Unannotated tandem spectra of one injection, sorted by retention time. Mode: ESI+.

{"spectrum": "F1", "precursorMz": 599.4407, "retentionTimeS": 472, "peak_list": {"319.198": 999, "337.208": 790, "338.210": 299, "341.148": 86, "415.183": 83, "325.216": 74, "320.199": 73, "321.196": 66, "267.128": 65, "485.763": 60, "317.105": 57, "527.310": 55, "323.185": 54, "275.161": 53, "339.214": 50, "342.074": 49, "203.969": 46, "429.313": 46, "148.075": 46, "125.132": 45, "471.250": 45, "356.227": 42}}

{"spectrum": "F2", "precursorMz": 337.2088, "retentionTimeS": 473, "peak_list": {"337.211": 999, "228.922": 234, "276.890": 222, "160.997": 212, "185.015": 209, "182.063": 203, "310.902": 184, "224.920": 175, "202.089": 162, "312.937": 162, "140.993": 159, "174.993": 159, "181.028": 159, "129.068": 156, "227.056": 156, "215.059": 150, "320.207": 137, "319.090": 131, "319.271": 131, "199.000": 128, "317.198": 128, "320.104": 125}}

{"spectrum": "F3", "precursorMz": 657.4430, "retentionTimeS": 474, "peak_list": {"323.189": 999, "267.128": 817, "433.199": 588, "471.244": 497, "415.175": 488, "324.198": 300, "419.249": 294, "259.175": 280, "325.194": 260, "101.068": 237, "368.261": 217, "473.260": 194, "285.152": 185, "420.244": 185, "275.168": 180, "359.230": 180, "339.206": 177, "319.207": 174, "277.141": 171, "377.248": 171, "455.170": 171, "328.227": 168}}

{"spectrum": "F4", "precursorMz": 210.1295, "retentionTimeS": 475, "peak_list": {"98.976": 999, "123.121": 276, "168.117": 239, "159.114": 237, "95.087": 228, "181.052": 220, "119.085": 207, "155.110": 170, "96.995": 168, "149.096": 157, "150.107": 155, "153.067": 145, "146.106": 136, "174.015": 136, "140.092": 134, "186.131": 134, "207.110": 132, "147.015": 130, "169.049": 130, "177.123": 128, "174.054": 126, "107.084": 124}}

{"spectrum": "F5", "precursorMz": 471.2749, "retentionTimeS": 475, "peak_list": {"403.284": 999, "404.297": 380, "370.027": 206, "363.233": 204, "451.312": 199, "222.100": 161, "307.138": 156, "313.272": 156, "276.692": 146, "447.198": 143, "97.100": 138, "336.915": 138, "354.243": 138, "324.244": 133, "141.069": 131, "250.171": 131, "343.261": 131, "335.237": 128, "452.322": 128, "323.238": 126, "135.006": 123, "337.215": 123}}

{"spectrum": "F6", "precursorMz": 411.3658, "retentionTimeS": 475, "peak_list": {"163.150": 999, "319.200": 655, "109.103": 537, "135.119": 470, "338.218": 369, "343.218": 327, "123.119": 294, "127.083": 285, "149.133": 277, "269.228": 273, "318.205": 269, "370.905": 264, "161.130": 252, "359.212": 248, "105.078": 239, "177.161": 239, "187.148": 235, "107.089": 231, "234.152": 231, "257.224": 231, "230.929": 227, "341.195": 227}}

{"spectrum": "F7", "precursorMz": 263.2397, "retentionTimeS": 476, "peak_list": {"109.103": 999, "109.064": 595, "239.857": 547, "95.084": 523, "120.095": 523, "145.102": 507, "151.858": 507, "147.118": 491, "91.061": 468, "105.070": 468, "133.104": 468, "137.133": 468, "134.940": 460, "149.135": 452, "119.092": 428, "215.117": 428, "123.117": 420, "223.103": 396, "139.095": 365, "248.126": 365, "152.029": 357, "261.203": 357}}

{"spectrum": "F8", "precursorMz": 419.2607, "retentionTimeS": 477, "peak_list": {"337.206": 999, "195.122": 860, "302.904": 712, "329.197": 675, "215.100": 647, "335.237": 592, "249.089": 583, "403.195": 583, "303.216": 555, "255.134": 509, "308.122": 490, "109.109": 462, "219.164": 462, "179.068": 444, "187.155": 435, "233.109": 426, "125.101": 416, "284.879": 416, "417.247": 416, "321.198": 407, "362.202": 398, "413.183": 398}}

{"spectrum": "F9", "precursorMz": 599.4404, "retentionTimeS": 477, "peak_list": {"319.198": 999, "337.209": 996, "338.213": 241, "320.199": 190, "325.218": 57, "339.211": 55, "481.129": 45, "253.091": 38, "337.265": 38, "148.073": 36, "245.157": 35, "418.776": 35, "335.882": 34, "393.211": 34, "198.086": 34, "232.095": 34, "235.167": 34, "357.223": 34, "184.066": 33, "303.223": 33, "427.657": 33, "237.235": 32}}

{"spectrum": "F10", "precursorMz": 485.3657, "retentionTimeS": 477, "peak_list": {"485.366": 999, "337.212": 129, "222.940": 75, "319.200": 68, "362.876": 62, "277.898": 51, "467.193": 49, "250.124": 48, "130.999": 47, "483.378": 44, "189.156": 42, "437.196": 41, "151.154": 41, "325.248": 41, "135.004": 39, "407.173": 39, "340.865": 38, "364.668": 37, "415.184": 37, "179.140": 37, "397.200": 37, "158.968": 36}}

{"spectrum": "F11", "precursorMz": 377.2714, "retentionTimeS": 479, "peak_list": {"113.062": 999, "319.193": 659, "295.266": 384, "337.211": 316, "312.915": 313, "125.020": 275, "377.271": 225, "297.899": 216, "263.075": 210, "192.907": 204, "277.248": 192, "285.174": 186, "296.877": 180, "313.934": 177, "276.886": 174, "330.213": 165, "327.243": 163, "123.079": 154, "225.043": 151, "282.920": 148, "241.110": 142, "356.885": 142}}

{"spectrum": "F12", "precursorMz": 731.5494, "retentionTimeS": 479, "peak_list": {"377.273": 999, "184.075": 292, "378.271": 278, "304.261": 78, "305.262": 73, "355.259": 56, "303.133": 51, "376.321": 51, "307.237": 50, "125.026": 48, "589.558": 48, "182.160": 47, "309.289": 47, "302.148": 45, "392.849": 45, "187.149": 44, "461.199": 44, "729.463": 43, "135.006": 42, "325.216": 42, "449.329": 42, "340.890": 40}}

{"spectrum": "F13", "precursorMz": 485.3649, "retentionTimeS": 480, "peak_list": {"485.363": 999, "483.385": 209, "337.212": 134, "443.196": 132, "338.228": 128, "319.200": 122, "424.801": 118, "203.185": 116, "286.962": 114, "368.838": 114, "130.162": 108, "318.734": 105, "352.231": 103, "407.294": 97, "483.323": 97, "320.897": 95, "205.170": 91, "359.246": 89, "397.850": 89, "208.074": 87, "375.383": 87, "467.885": 87}}

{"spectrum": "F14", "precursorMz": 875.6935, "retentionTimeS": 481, "peak_list": {"449.343": 999, "467.355": 483, "450.349": 419, "468.355": 194, "337.204": 177, "451.356": 147, "195.131": 132, "592.904": 100, "467.444": 97, "469.359": 92, "778.386": 84, "387.197": 82, "458.237": 82, "600.834": 82, "741.732": 82, "184.074": 80, "875.698": 77, "418.882": 75, "452.902": 75, "568.252": 75, "783.826": 75, "448.309": 74}}

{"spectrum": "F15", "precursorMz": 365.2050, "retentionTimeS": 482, "peak_list": {"319.195": 999, "337.208": 700, "212.925": 281, "217.077": 276, "219.061": 276, "355.228": 272, "158.965": 253, "213.090": 253, "334.057": 249, "171.040": 239, "306.908": 239, "263.117": 230, "151.071": 226, "244.864": 226, "204.931": 221, "206.933": 221, "265.282": 212, "309.164": 212, "172.036": 207, "326.944": 207, "328.905": 203, "288.927": 198}}

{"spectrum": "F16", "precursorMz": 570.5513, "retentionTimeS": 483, "peak_list": {"570.549": 999, "270.280": 776, "327.289": 443, "271.287": 440, "265.252": 310, "328.297": 303, "214.091": 250, "158.963": 226, "108.057": 223, "351.141": 223, "99.051": 216, "505.138": 213, "132.986": 206, "432.092": 206, "288.285": 190, "97.102": 183, "394.889": 183, "465.310": 183, "135.006": 176, "468.820": 176, "197.079": 170, "412.847": 166}}

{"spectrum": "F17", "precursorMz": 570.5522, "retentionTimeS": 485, "peak_list": {"570.556": 999, "270.282": 743, "327.293": 362, "568.532": 233, "173.063": 176, "399.257": 166, "568.252": 163, "302.226": 160, "548.380": 158, "328.295": 155, "454.839": 155, "335.266": 150, "455.841": 148, "486.803": 145, "552.574": 142, "357.028": 137, "410.816": 137, "184.080": 135, "258.166": 135, "313.216": 132, "356.998": 132, "220.938": 129}}

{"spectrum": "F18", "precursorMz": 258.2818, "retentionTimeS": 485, "peak_list": {"198.919": 999, "191.941": 981, "200.926": 981, "158.925": 592, "204.948": 592, "128.982": 548, "236.951": 539, "155.921": 530, "235.939": 513, "98.976": 469, "175.907": 460, "248.942": 451, "252.949": 442, "223.103": 433, "151.005": 424, "160.033": 416, "151.189": 389, "201.925": 389, "239.118": 380, "170.011": 292, "203.092": 292, "217.926": 274}}

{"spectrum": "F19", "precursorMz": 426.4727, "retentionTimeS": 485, "peak_list": {"426.467": 999, "244.265": 359, "242.131": 301, "327.826": 230, "123.121": 227, "362.255": 213, "161.133": 210, "297.882": 207, "182.961": 196, "226.253": 193, "311.201": 193, "161.032": 186, "119.083": 173, "192.954": 173, "109.103": 166, "158.975": 163, "373.185": 163, "220.932": 152, "374.389": 152, "235.137": 146, "388.152": 146, "149.140": 139}}

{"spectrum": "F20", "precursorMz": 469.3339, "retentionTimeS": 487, "peak_list": {"187.038": 999, "188.043": 421, "403.279": 169, "189.045": 126, "404.311": 123, "262.933": 121, "319.207": 112, "469.333": 105, "267.175": 103, "333.203": 101, "148.128": 100, "393.816": 100, "177.134": 96, "165.057": 94, "467.335": 94, "197.977": 92, "211.082": 92, "327.272": 92, "381.321": 92, "385.073": 89, "163.143": 85, "187.146": 85}}

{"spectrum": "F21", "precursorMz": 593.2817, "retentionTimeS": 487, "peak_list": {"593.282": 999, "516.256": 175, "240.922": 150, "294.932": 139, "515.194": 139, "331.219": 137, "591.463": 137, "427.311": 133, "385.280": 131, "403.279": 131, "566.257": 129, "220.938": 125, "467.154": 125, "591.504": 123, "331.266": 120, "421.305": 120, "502.828": 114, "390.859": 112, "491.169": 110, "547.347": 110, "434.263": 106, "235.125": 104}}

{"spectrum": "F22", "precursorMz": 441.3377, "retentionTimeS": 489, "peak_list": {"241.217": 999, "226.253": 765, "319.182": 558, "149.096": 482, "339.266": 482, "244.892": 448, "307.197": 448, "153.074": 427, "242.218": 420, "303.882": 400, "227.256": 386, "284.862": 386, "340.754": 386, "344.859": 386, "367.379": 386, "294.283": 358, "328.919": 358, "119.087": 351, "306.911": 351, "339.226": 344, "123.119": 338, "200.928": 331}}

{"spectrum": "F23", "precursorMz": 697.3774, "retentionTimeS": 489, "peak_list": {"697.368": 999, "288.915": 191, "548.786": 191, "520.960": 182, "261.084": 173, "343.180": 167, "187.084": 161, "356.915": 161, "517.351": 158, "576.838": 158, "271.988": 155, "695.373": 155, "304.906": 152, "478.796": 149, "541.769": 146, "553.247": 140, "356.941": 137, "617.089": 134, "135.055": 131, "633.727": 131, "220.938": 125, "251.075": 125}}

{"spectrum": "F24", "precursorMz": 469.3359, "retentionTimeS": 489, "peak_list": {"187.037": 999, "194.939": 500, "214.919": 467, "177.166": 460, "238.146": 428, "121.102": 415, "309.175": 402, "301.130": 389, "160.081": 376, "184.074": 370, "403.288": 370, "193.054": 363, "263.932": 363, "224.944": 357, "295.195": 357, "135.002": 344, "410.840": 344, "307.913": 337, "369.882": 324, "107.089": 311, "361.259": 311, "123.044": 298}}

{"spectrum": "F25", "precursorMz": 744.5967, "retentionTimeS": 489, "peak_list": {"184.076": 999, "744.596": 152, "440.318": 135, "632.210": 133, "317.293": 129, "398.390": 123, "661.864": 123, "321.239": 118, "628.198": 114, "633.447": 114, "403.323": 110, "593.258": 106, "605.556": 106, "299.313": 104, "632.746": 104, "301.134": 96, "621.443": 93, "730.576": 93, "313.208": 91, "582.968": 91, "462.413": 87, "476.852": 87}}

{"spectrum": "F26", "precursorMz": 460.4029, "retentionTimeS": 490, "peak_list": {"369.356": 999, "247.150": 586, "113.041": 469, "235.150": 449, "443.372": 441, "193.201": 433, "367.336": 425, "111.118": 409, "289.201": 392, "460.407": 392, "217.201": 336, "401.346": 287, "147.118": 259, "197.084": 255, "402.320": 255, "389.998": 251, "121.102": 247, "119.092": 239, "267.910": 239, "157.111": 235, "190.164": 230, "221.225": 230}}

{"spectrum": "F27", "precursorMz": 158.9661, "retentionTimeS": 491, "peak_list": {"146.084": 999, "131.056": 447, "118.062": 438, "156.093": 412, "119.940": 386}}

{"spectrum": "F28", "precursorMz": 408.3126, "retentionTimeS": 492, "peak_list": {"250.180": 999, "266.175": 883, "136.075": 617, "164.107": 569, "108.041": 539, "178.122": 450, "206.153": 405, "333.252": 353, "122.056": 331, "279.221": 299, "171.068": 273, "192.136": 231, "152.072": 209, "316.246": 206, "109.101": 202, "135.120": 202, "165.119": 202, "179.174": 199, "282.221": 199, "111.011": 193, "151.030": 193, "95.086": 190}}

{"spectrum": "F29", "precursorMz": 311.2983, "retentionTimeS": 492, "peak_list": {"107.087": 999, "295.200": 723, "109.105": 596, "280.228": 551, "135.120": 507, "121.101": 497, "93.067": 394, "167.145": 340, "123.119": 320, "125.135": 315, "97.065": 310, "125.101": 310, "149.134": 310, "295.134": 310, "150.141": 305, "101.060": 295, "298.226": 295, "95.085": 290, "180.164": 290, "251.138": 285, "111.120": 280, "195.167": 280}}

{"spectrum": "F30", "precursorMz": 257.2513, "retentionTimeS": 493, "peak_list": {"103.077": 999, "121.103": 839, "97.063": 749, "95.106": 465, "91.057": 451, "97.104": 444, "125.097": 437, "137.100": 416, "126.096": 409, "111.079": 395, "123.124": 381, "151.916": 381, "95.087": 361, "105.072": 354, "111.120": 354, "122.987": 347, "101.064": 326, "133.103": 326, "188.117": 319, "207.073": 319, "243.101": 298, "108.086": 284}}
